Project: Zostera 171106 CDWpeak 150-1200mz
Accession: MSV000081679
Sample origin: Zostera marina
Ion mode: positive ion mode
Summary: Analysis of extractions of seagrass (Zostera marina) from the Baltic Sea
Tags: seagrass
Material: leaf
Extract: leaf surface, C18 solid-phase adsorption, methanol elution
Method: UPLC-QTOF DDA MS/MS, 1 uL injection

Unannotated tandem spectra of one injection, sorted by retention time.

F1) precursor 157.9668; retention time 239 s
156.9666[11]; 156.9985[12]; 157.0465[17]; 157.0755[20]; 157.0912[40]; 157.1024[11]; 157.1262[12]; 157.1367[81]; 157.1772[8]; 158.0028[451]; 158.0406[20]; 158.0959[999]; 158.1523[17]; 158.1660[9]; 158.1852[45]; 158.1939[11]

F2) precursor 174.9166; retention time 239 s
151.1109[41]; 154.0525[65]; 155.0843[67]; 156.9184[39]; 158.0020[999]; 158.9596[180]; 159.0118[38]; 161.0952[98]; 163.0893[38]; 164.0441[53]

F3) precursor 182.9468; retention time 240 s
150.8790[384]; 151.1072[564]; 164.0275[461]; 165.0566[999]; 167.0126[679]; 167.1178[641]; 178.9988[474]

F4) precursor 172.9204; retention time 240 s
155.0725[37]; 157.1035[58]; 157.9983[588]; 158.0060[999]; 158.9619[96]; 165.1280[52]

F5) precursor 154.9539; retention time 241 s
153.9980[304]; 154.0844[61]; 154.1159[28]; 154.9608[94]; 154.9903[999]; 154.9979[224]; 155.0475[27]; 155.0747[30]; 155.0936[71]; 155.1134[104]; 155.1240[27]; 155.1517[77]

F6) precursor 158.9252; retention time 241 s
158.0017[746]; 158.0540[16]; 158.0666[15]; 158.0963[999]; 158.1232[15]; 158.1351[20]; 158.1508[37]; 158.1575[47]; 158.9581[75]; 159.0114[33]; 159.0230[16]; 159.0685[16]; 159.0871[35]; 159.0958[133]; 159.1052[140]; 159.1186[100]; 159.1606[21]

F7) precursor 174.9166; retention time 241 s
151.9988[23]; 154.8389[27]; 154.9678[22]; 155.0431[22]; 155.9709[30]; 158.0019[999]; 158.1499[24]; 158.8789[31]; 158.9575[137]; 159.9586[24]

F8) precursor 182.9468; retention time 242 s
151.0724[999]; 153.0154[871]; 165.0383[896]; 165.0563[845]; 166.9600[768]; 168.0485[896]; 170.7953[871]

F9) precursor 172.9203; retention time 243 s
154.0357[44]; 154.9697[46]; 155.0665[130]; 155.8842[68]; 157.0488[46]; 157.0960[61]; 158.0022[999]; 159.1037[46]

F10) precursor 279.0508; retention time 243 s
195.9126[111]; 199.9904[21]; 200.0023[169]; 201.0402[31]; 201.0503[39]; 236.9341[23]; 236.9512[33]; 238.9716[37]; 238.9832[32]; 239.0900[999]; 240.0915[67]; 241.0044[27]; 241.8826[31]

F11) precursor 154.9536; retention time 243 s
153.9543[22]; 153.9964[80]; 154.0098[24]; 154.0249[32]; 154.0572[34]; 154.0648[83]; 154.0740[72]; 154.0905[25]; 154.9903[999]; 155.0688[108]; 155.0750[108]; 155.1205[64]; 155.1296[219]; 155.1507[30]; 155.1574[51]

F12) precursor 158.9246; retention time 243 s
158.0015[667]; 158.0750[15]; 158.0956[999]; 158.1446[13]; 158.1572[35]; 158.9603[28]; 159.0484[17]; 159.0777[27]; 159.0946[103]; 159.1036[140]; 159.1172[117]; 159.1243[73]

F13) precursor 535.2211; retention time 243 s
159.9617[245]; 197.7627[235]; 241.1061[214]; 245.0026[224]; 286.1420[204]; 291.8030[326]; 312.0009[255]; 317.0280[214]; 332.2009[204]; 339.9397[296]; 365.7723[306]; 367.7604[235]; 382.1306[999]; 384.0601[214]; 400.0536[214]; 405.9576[204]; 408.8180[214]; 413.8187[204]; 414.7936[245]; 415.7033[204]; 419.2490[245]; 421.2209[214]; 436.7082[214]; 436.7452[214]; 439.1371[245]; 452.0827[336]; 452.2237[265]; 458.3675[398]

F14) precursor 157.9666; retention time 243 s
154.9041[780]; 155.9841[999]; 156.0825[593]

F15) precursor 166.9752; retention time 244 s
149.9717[58]; 149.9841[75]; 150.0950[50]; 151.0343[138]; 153.9746[41]; 154.0026[44]; 155.9733[999]; 156.0077[41]; 163.8205[41]

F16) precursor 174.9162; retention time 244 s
155.9590[31]; 155.9772[29]; 158.0017[999]; 158.0473[63]; 158.9550[24]; 158.9651[78]; 159.0057[25]; 159.1071[53]; 165.1811[26]; 171.9723[58]

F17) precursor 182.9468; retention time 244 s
178.0551[999]; 178.9809[805]; 180.7863[860]

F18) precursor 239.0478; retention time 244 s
154.0089[22]; 154.0183[21]; 155.0058[39]; 155.9625[25]; 155.9760[83]; 156.0108[574]; 156.9710[32]; 156.9781[22]; 157.0110[25]; 158.9596[27]; 159.0284[23]; 160.9851[25]; 169.1038[20]; 180.0044[63]; 195.1246[41]; 196.9476[34]; 196.9953[61]; 197.0040[55]; 197.9518[38]; 198.0016[53]; 198.9985[26]; 199.0107[23]; 199.0216[31]; 199.9292[100]; 199.9999[999]; 200.0134[186]; 201.0104[126]; 201.0735[27]

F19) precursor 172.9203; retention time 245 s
149.9885[66]; 154.9628[36]; 155.9632[36]; 155.9769[52]; 157.9410[50]; 158.0020[999]; 158.9670[78]; 159.1006[66]

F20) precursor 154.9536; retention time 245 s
152.0600[999]; 153.1941[879]

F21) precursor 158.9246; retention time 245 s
154.0637[943]; 154.9379[611]; 157.0920[999]

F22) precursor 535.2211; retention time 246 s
223.0660[457]; 281.0519[436]; 281.0603[953]; 334.6820[474]; 344.0995[339]; 353.3123[880]; 365.8119[440]; 369.0369[339]; 379.8335[356]; 380.7406[406]; 388.7805[694]; 396.8202[457]; 397.7702[440]; 409.7924[576]; 410.2763[508]; 414.1474[999]; 415.0311[356]; 417.8535[372]; 420.1991[525]; 420.7643[406]; 422.1771[440]; 429.2343[559]; 436.7260[406]; 465.1829[406]; 481.3918[356]; 482.8548[542]; 495.9366[559]; 502.3567[915]

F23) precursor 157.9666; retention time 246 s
155.0783[999]; 155.1022[908]

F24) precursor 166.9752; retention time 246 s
150.0564[62]; 150.9713[81]; 151.0246[132]; 151.0318[139]; 153.0319[64]; 153.0753[57]; 155.9727[999]; 156.9758[104]; 162.8301[74]

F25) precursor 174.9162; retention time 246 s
155.0192[30]; 157.1179[32]; 158.0035[999]; 158.0286[22]; 158.9619[116]; 158.9997[22]; 159.0823[24]; 159.1145[60]; 161.0464[23]; 161.1306[42]

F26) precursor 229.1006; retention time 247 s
167.0234[69]; 186.9554[896]; 186.9822[101]; 187.9506[113]; 188.0189[221]; 188.0506[274]; 188.9074[80]; 189.0082[177]; 189.0329[97]; 189.9348[999]; 189.9621[167]; 189.9720[658]; 189.9800[500]; 189.9973[97]; 190.0279[72]; 190.0473[80]; 190.9421[103]; 190.9799[189]; 191.0860[105]; 191.9288[118]; 191.9715[105]; 207.1547[90]; 211.0520[92]; 211.0930[92]; 213.9717[80]

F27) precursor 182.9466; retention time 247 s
150.9966[408]; 154.0795[380]; 155.0907[718]; 166.0826[366]; 168.1836[999]; 172.0802[662]; 178.9904[591]

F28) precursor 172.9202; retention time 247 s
150.1832[24]; 153.1463[21]; 154.0408[21]; 154.9678[28]; 156.0222[21]; 158.0035[999]; 158.0634[31]; 158.9617[51]; 159.0722[21]; 160.0527[25]; 168.8326[47]

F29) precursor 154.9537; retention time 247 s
153.9599[65]; 154.0486[45]; 154.0635[78]; 154.0782[171]; 154.0877[49]; 154.1249[70]; 154.1568[120]; 154.9893[999]; 155.0674[37]; 155.0744[81]; 155.0841[34]; 155.0947[78]; 155.1129[34]; 155.1240[59]; 155.1452[34]; 155.1658[38]

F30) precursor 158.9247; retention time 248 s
154.9352[999]; 155.0105[666]

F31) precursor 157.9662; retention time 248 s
156.9961[10]; 157.0473[12]; 157.0833[87]; 157.0986[19]; 157.1079[16]; 158.0036[761]; 158.0582[12]; 158.0649[24]; 158.0957[999]; 158.1176[19]; 158.1506[79]; 158.1611[12]

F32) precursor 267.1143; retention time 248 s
153.0598[318]; 167.8734[287]; 184.0307[970]; 185.0370[287]; 187.9745[325]; 187.9801[618]; 190.0746[393]; 191.1120[280]; 197.0441[333]; 206.9417[401]; 207.1235[620]; 215.1820[643]; 223.9529[242]; 225.0404[265]; 225.9107[333]; 226.0270[227]; 226.0545[401]; 226.0760[227]; 226.8792[371]; 227.0312[318]; 229.0131[454]; 229.0358[461]; 229.0675[999]; 230.0348[287]; 234.8227[696]; 249.1533[340]; 250.1554[280]; 267.1124[450]

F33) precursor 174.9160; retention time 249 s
154.0408[25]; 154.9960[104]; 157.0425[35]; 158.0022[999]; 158.0425[195]; 158.9588[146]; 159.0021[44]; 159.1047[27]; 160.0753[24]; 161.0949[103]

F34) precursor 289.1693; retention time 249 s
156.0725[59]; 156.0809[85]; 163.1565[53]; 165.9129[59]; 168.8998[42]; 170.1445[200]; 170.1532[788]; 171.1070[69]; 171.1624[154]; 184.1669[51]; 185.1102[71]; 206.9111[204]; 206.9225[89]; 208.0666[50]; 213.9597[53]; 217.8912[72]; 227.9640[75]; 229.0961[999]; 243.0026[86]; 247.0366[45]; 247.0868[42]; 250.0356[60]; 250.8201[50]; 250.9601[51]; 251.1583[90]; 252.1121[54]; 270.0981[44]

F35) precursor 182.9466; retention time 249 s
151.0692[631]; 167.1052[999]; 179.8200[666]

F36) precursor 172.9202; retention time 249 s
150.9959[45]; 152.0719[37]; 154.9758[58]; 155.0690[37]; 156.1009[65]; 158.0043[999]; 158.0968[51]; 158.9615[98]; 158.9723[92]; 161.0892[62]

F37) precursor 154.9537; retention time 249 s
153.9987[189]; 154.0640[75]; 154.0730[85]; 154.1540[31]; 154.9902[999]; 155.0625[51]; 155.0758[155]; 155.0915[68]; 155.1002[25]; 155.1120[48]; 155.1293[55]

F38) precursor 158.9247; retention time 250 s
158.0023[733]; 158.0974[999]; 158.1549[16]; 158.1901[11]; 158.8447[12]; 158.9571[39]; 158.9643[59]; 159.0058[14]; 159.0674[38]; 159.0753[31]; 159.0886[17]; 159.1029[127]; 159.1153[69]

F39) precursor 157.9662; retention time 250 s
157.0456[8]; 157.0606[21]; 157.0845[21]; 157.1010[9]; 157.1078[9]; 157.1277[9]; 157.1343[9]; 157.1721[8]; 158.0025[574]; 158.0286[10]; 158.0958[999]; 158.1180[11]; 158.1531[21]; 158.1798[8]; 158.1914[26]

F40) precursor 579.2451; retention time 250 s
151.9082[588]; 227.1142[558]; 234.0673[617]; 238.9199[588]; 247.1502[588]; 268.1195[676]; 302.0992[764]; 326.8720[558]; 362.1785[999]; 366.7365[941]; 368.9206[588]; 370.7324[647]; 372.9594[676]; 378.9079[970]; 384.1447[588]; 397.0546[705]; 404.9563[794]; 421.0322[705]; 433.1279[558]; 438.0233[676]; 443.8109[794]; 448.2457[588]; 454.1423[970]; 455.7324[617]; 490.2195[764]; 505.2558[558]; 529.4452[588]; 573.7867[558]

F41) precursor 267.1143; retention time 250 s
152.8289[140]; 154.9732[108]; 169.0502[168]; 179.9858[115]; 183.0354[126]; 184.0307[999]; 185.8830[164]; 185.9822[469]; 208.0047[164]; 209.0539[161]; 211.0120[168]; 211.0459[178]; 224.9202[196]; 226.1375[140]; 226.9967[175]; 227.0410[133]; 227.0594[276]; 228.2148[192]; 228.2339[161]; 228.9854[122]; 229.0236[156]; 229.0642[251]; 229.1003[153]; 229.1095[201]; 240.1025[115]; 248.0622[196]; 248.1693[115]; 249.1904[115]

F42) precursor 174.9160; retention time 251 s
156.1772[109]; 158.0022[999]; 158.0858[52]; 158.9641[96]; 159.0452[81]; 159.0516[46]; 159.1105[76]

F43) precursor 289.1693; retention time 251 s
153.0333[57]; 170.1590[86]; 185.1701[76]; 201.0829[64]; 206.9140[68]; 209.0421[57]; 209.0517[54]; 210.0232[91]; 211.0798[154]; 230.8717[61]; 231.1012[57]; 248.0343[56]; 249.0476[69]; 249.1145[56]; 252.1033[53]; 270.2455[999]; 271.2458[172]

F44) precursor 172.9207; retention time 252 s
154.0378[48]; 154.9740[60]; 154.9941[63]; 155.0671[38]; 156.0200[37]; 156.1735[82]; 158.0000[999]; 158.0103[197]; 158.9569[38]; 159.0099[37]

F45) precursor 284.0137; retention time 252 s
156.0118[84]; 156.9706[96]; 160.9908[90]; 182.9714[118]; 184.0333[116]; 184.1708[999]; 201.8636[76]; 204.8804[74]; 204.9182[110]; 204.9672[163]; 211.0533[94]; 223.8784[74]; 225.0222[310]; 225.8724[74]; 225.8904[80]; 226.9224[99]; 241.8844[269]; 243.0354[401]; 246.0092[118]; 247.0514[84]; 247.0879[207]; 247.0947[98]; 266.0194[108]; 266.9973[84]; 267.9534[88]; 268.9598[90]; 270.2353[100]; 270.2527[110]

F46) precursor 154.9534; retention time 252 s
153.9603[78]; 153.9966[144]; 154.0271[35]; 154.0748[35]; 154.0905[40]; 154.1045[49]; 154.1185[33]; 154.9904[999]; 155.0621[34]; 155.0693[49]; 155.0797[110]; 155.0896[98]; 155.1274[111]; 155.1403[42]; 155.1494[101]

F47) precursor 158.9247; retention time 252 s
157.0883[999]

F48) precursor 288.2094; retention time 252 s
170.1504[169]; 184.1705[999]; 184.9835[134]; 185.1700[187]; 195.0023[61]; 197.1263[64]; 199.0567[54]; 206.9218[94]; 207.9187[78]; 213.0097[51]; 213.8633[81]; 222.9643[72]; 227.0008[53]; 229.9077[70]; 230.8875[62]; 242.2784[85]; 246.9431[99]; 247.0560[56]; 247.0808[74]; 247.1335[54]; 247.1487[57]; 247.9229[83]; 249.1012[61]; 249.1198[71]; 249.1292[51]; 251.0471[62]; 262.7193[91]; 271.2580[77]

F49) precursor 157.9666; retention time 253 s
156.1992[999]

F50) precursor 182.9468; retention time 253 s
153.9798[528]; 156.0998[628]; 159.1485[528]; 165.0457[442]; 165.0903[500]; 166.0332[628]; 167.0231[999]; 168.0366[471]; 172.8547[685]

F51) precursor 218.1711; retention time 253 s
160.0024[497]; 176.9464[127]; 177.0054[144]; 177.0381[144]; 177.1324[113]; 177.1601[182]; 178.9662[239]; 178.9792[116]; 179.0326[144]; 179.0533[116]; 179.0902[128]; 179.9935[291]; 180.0267[173]; 180.9590[144]; 180.9716[335]; 180.9897[999]; 183.8625[128]; 183.9372[178]; 200.2029[171]; 201.0500[206]; 213.9272[198]
